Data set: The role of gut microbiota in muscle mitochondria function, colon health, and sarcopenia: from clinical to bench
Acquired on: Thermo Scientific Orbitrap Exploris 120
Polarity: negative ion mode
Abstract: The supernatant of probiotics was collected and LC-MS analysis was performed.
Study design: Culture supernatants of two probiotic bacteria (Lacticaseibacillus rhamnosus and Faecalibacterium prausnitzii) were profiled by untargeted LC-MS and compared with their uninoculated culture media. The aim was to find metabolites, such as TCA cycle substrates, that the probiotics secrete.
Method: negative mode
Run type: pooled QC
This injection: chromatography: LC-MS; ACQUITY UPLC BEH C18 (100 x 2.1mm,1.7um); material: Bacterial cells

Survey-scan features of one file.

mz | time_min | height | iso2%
626.3 | 3.80 | 1.6e6 | -
267.0 | 3.80 | 1.4e6 | -
299.1 | 3.80 | 1.0e6 | -
235.0 | 3.80 | 8.7e5 | -
367.1 | 3.80 | 6.9e5 | -
142.0 | 3.80 | 4.9e5 | -
598.2 | 3.80 | 4.5e5 | -
171.0 | 3.80 | 4.3e5 | -
476.1 | 3.80 | 2.7e5 | -
446.2 | 3.80 | 2.6e5 | -
526.2 | 3.80 | 2.3e5 | -
277.1 | 3.80 | 2.2e5 | -
398.1 | 3.80 | 2.1e5 | -
100.0 | 3.80 | 1.6e5 | -
734.9 | 3.80 | 1.6e5 | -
924.5 | 3.80 | 1.3e5 | -
358.1 | 3.82 | 1.7e6 | -
516.2 | 3.82 | 1.2e6 | -
639.8 | 3.82 | 1.2e6 | -
640.3 | 3.82 | 7.3e5 | -
273.1 | 3.82 | 7.0e5 | -
356.2 | 3.82 | 6.0e5 | -
572.3 | 3.82 | 5.5e5 | -
1017.0 | 3.82 | 4.4e5 | -
83.0 | 3.82 | 3.4e5 | -
592.2 | 3.82 | 3.3e5 | -
212.1 | 3.82 | 3.3e5 | -
574.3 | 3.82 | 2.9e5 | -
606.8 | 3.82 | 2.9e5 | -
940.3 | 3.82 | 2.1e5 | -
284.1 | 3.83 | 2.3e6 | -
716.3 | 3.83 | 1.6e6 | -
297.0 | 3.83 | 1.2e6 | -
143.0 | 3.83 | 1.2e6 | -
263.1 | 3.83 | 1.1e6 | -
216.1 | 3.83 | 9.4e5 | -
119.0 | 3.83 | 7.4e5 | -
423.1 | 3.83 | 6.2e5 | -
156.0 | 3.83 | 5.9e5 | -
526.8 | 3.83 | 5.7e5 | -
483.1 | 3.83 | 5.4e5 | -
1017.5 | 3.83 | 4.8e5 | -
85.0 | 3.83 | 4.7e5 | -
540.2 | 3.83 | 4.4e5 | -
431.1 | 3.83 | 4.4e5 | -
411.2 | 3.83 | 4.2e5 | -
456.2 | 3.83 | 3.9e5 | -
140.0 | 3.83 | 2.6e5 | -
924.0 | 3.83 | 1.4e5 | -
705.2 | 3.83 | 1.0e5 | -
433.2 | 3.84 | 2.1e6 | -
629.3 | 3.84 | 1.5e6 | -
505.2 | 3.84 | 1.2e6 | 17
97.0 | 3.84 | 1.1e6 | -
302.1 | 3.84 | 1.1e6 | -
281.1 | 3.84 | 8.0e5 | -
727.3 | 3.84 | 7.9e5 | -
287.6 | 3.84 | 7.7e5 | -
628.3 | 3.84 | 7.2e5 | -
744.3 | 3.84 | 7.0e5 | -
173.1 | 3.84 | 5.8e5 | -
549.2 | 3.84 | 5.3e5 | -
484.3 | 3.84 | 5.1e5 | -
260.1 | 3.84 | 4.6e5 | -
296.1 | 3.84 | 4.5e5 | -
323.1 | 3.84 | 3.9e5 | -
645.3 | 3.84 | 3.6e5 | -
802.4 | 3.84 | 3.5e5 | -
363.1 | 3.84 | 3.4e5 | -
669.3 | 3.84 | 3.2e5 | -
823.4 | 3.84 | 3.0e5 | -
125.0 | 3.84 | 3.0e5 | -
527.1 | 3.84 | 2.8e5 | -
411.7 | 3.84 | 2.1e5 | -
275.1 | 3.85 | 2.2e6 | -
376.1 | 3.85 | 1.3e6 | -
473.2 | 3.85 | 1.3e6 | -
569.2 | 3.85 | 1.0e6 | -
510.1 | 3.85 | 8.3e5 | -
387.1 | 3.85 | 8.1e5 | -
634.8 | 3.85 | 7.7e5 | -
515.2 | 3.85 | 7.4e5 | -
213.1 | 3.85 | 6.7e5 | -
272.1 | 3.85 | 5.3e5 | -
364.1 | 3.85 | 4.7e5 | -
442.2 | 3.85 | 3.7e5 | -
856.4 | 3.85 | 3.5e5 | -
333.1 | 3.85 | 3.1e5 | -
498.3 | 3.85 | 3.1e5 | -
537.2 | 3.85 | 2.9e5 | -
712.3 | 3.85 | 2.5e5 | -
970.4 | 3.85 | 2.4e5 | -
518.2 | 3.85 | 2.3e5 | -
457.7 | 3.85 | 2.2e5 | -
535.2 | 3.85 | 1.9e5 | -
615.3 | 3.85 | 1.9e5 | -
207.1 | 3.86 | 2.5e6 | -
304.1 | 3.86 | 2.2e6 | -
314.1 | 3.86 | 2.0e6 | -
204.1 | 3.86 | 2.0e6 | -
487.2 | 3.86 | 1.8e6 | -
264.1 | 3.86 | 1.6e6 | -
329.1 | 3.86 | 1.4e6 | -
527.3 | 3.86 | 1.2e6 | -
303.1 | 3.86 | 1.1e6 | -
280.1 | 3.86 | 1.0e6 | -
345.2 | 3.86 | 7.8e5 | -
321.1 | 3.86 | 7.8e5 | -
192.0 | 3.86 | 7.4e5 | -
344.1 | 3.86 | 7.3e5 | -
286.1 | 3.86 | 6.8e5 | -
389.2 | 3.86 | 5.4e5 | -
635.3 | 3.86 | 5.2e5 | -
501.2 | 3.86 | 4.5e5 | -
504.2 | 3.86 | 4.3e5 | -
250.1 | 3.86 | 4.2e5 | -
76.1 | 3.86 | 3.9e5 | -
479.2 | 3.86 | 3.9e5 | -
311.1 | 3.86 | 3.8e5 | -
541.2 | 3.86 | 3.7e5 | -
508.2 | 3.86 | 3.4e5 | -
165.0 | 3.86 | 2.8e5 | -
448.2 | 3.86 | 2.6e5 | -
291.1 | 3.86 | 2.4e5 | -
206.0 | 3.86 | 2.2e5 | -
383.1 | 3.86 | 2.2e5 | -
522.2 | 3.86 | 1.6e5 | -
512.2 | 3.86 | 1.6e5 | -
288.1 | 3.87 | 2.4e6 | -
483.3 | 3.87 | 2.3e6 | -
338.1 | 3.87 | 1.9e6 | -
393.2 | 3.87 | 1.8e6 | -
199.1 | 3.87 | 1.4e6 | -
201.1 | 3.87 | 1.3e6 | -
415.1 | 3.87 | 1.3e6 | 28
168.0 | 3.87 | 1.2e6 | -
418.1 | 3.87 | 1.2e6 | -
443.2 | 3.87 | 1.1e6 | -
355.1 | 3.87 | 1.1e6 | -
362.1 | 3.87 | 1.1e6 | -
457.2 | 3.87 | 9.9e5 | -
502.2 | 3.87 | 9.8e5 | -
429.2 | 3.87 | 8.6e5 | -
255.2 | 3.87 | 6.8e5 | -
354.1 | 3.87 | 5.9e5 | -
375.1 | 3.87 | 4.5e5 | -
478.2 | 3.87 | 3.9e5 | -
713.8 | 3.87 | 3.7e5 | -
350.0 | 3.87 | 3.4e5 | -
278.1 | 3.87 | 3.0e5 | -
464.2 | 3.87 | 2.9e5 | -
320.1 | 3.87 | 2.6e5 | -
225.1 | 3.87 | 2.4e5 | -
357.1 | 3.87 | 2.2e5 | -
696.3 | 3.87 | 1.8e5 | -
295.1 | 3.87 | 1.7e5 | -
714.3 | 3.87 | 1.5e5 | -
730.3 | 3.87 | 1.5e5 | -
229.0 | 3.88 | 1.2e6 | -
523.3 | 3.88 | 1.1e6 | -
293.1 | 3.88 | 6.3e5 | -
200.1 | 3.88 | 4.4e5 | -
792.3 | 3.88 | 3.7e5 | -
765.3 | 3.88 | 3.5e5 | -
825.4 | 3.88 | 2.1e5 | -
583.3 | 3.88 | 2.0e5 | -
585.2 | 3.89 | 2.3e6 | -
611.2 | 3.89 | 1.7e6 | -
318.1 | 3.89 | 1.1e6 | -
265.1 | 3.89 | 9.1e5 | -
587.3 | 3.89 | 6.8e5 | -
383.7 | 3.89 | 4.4e5 | -
301.1 | 3.89 | 3.7e5 | -
90.0 | 3.89 | 3.3e5 | -
547.2 | 3.89 | 2.8e5 | -
701.3 | 3.89 | 2.7e5 | -
839.4 | 3.89 | 2.3e5 | -
761.3 | 3.89 | 1.8e5 | -
231.1 | 3.90 | 2.3e6 | -
384.1 | 3.90 | 2.0e6 | -
589.2 | 3.90 | 1.5e6 | -
71.0 | 3.90 | 1.5e6 | -
743.2 | 3.90 | 7.9e5 | -
290.1 | 3.90 | 7.6e5 | -
420.2 | 3.90 | 7.3e5 | -
496.1 | 3.90 | 6.6e5 | -
224.1 | 3.90 | 6.3e5 | -
287.1 | 3.90 | 6.1e5 | -
309.0 | 3.90 | 5.1e5 | -
684.2 | 3.90 | 4.7e5 | -
570.2 | 3.90 | 4.7e5 | -
246.1 | 3.90 | 3.9e5 | -
735.8 | 3.90 | 3.7e5 | -
798.4 | 3.90 | 2.7e5 | -
608.2 | 3.90 | 2.7e5 | -
513.2 | 3.90 | 2.6e5 | -
348.1 | 3.90 | 2.2e5 | -
565.2 | 3.90 | 1.3e5 | -
299.0 | 3.90 | 1.2e5 | -
543.2 | 3.91 | 2.1e6 | 20
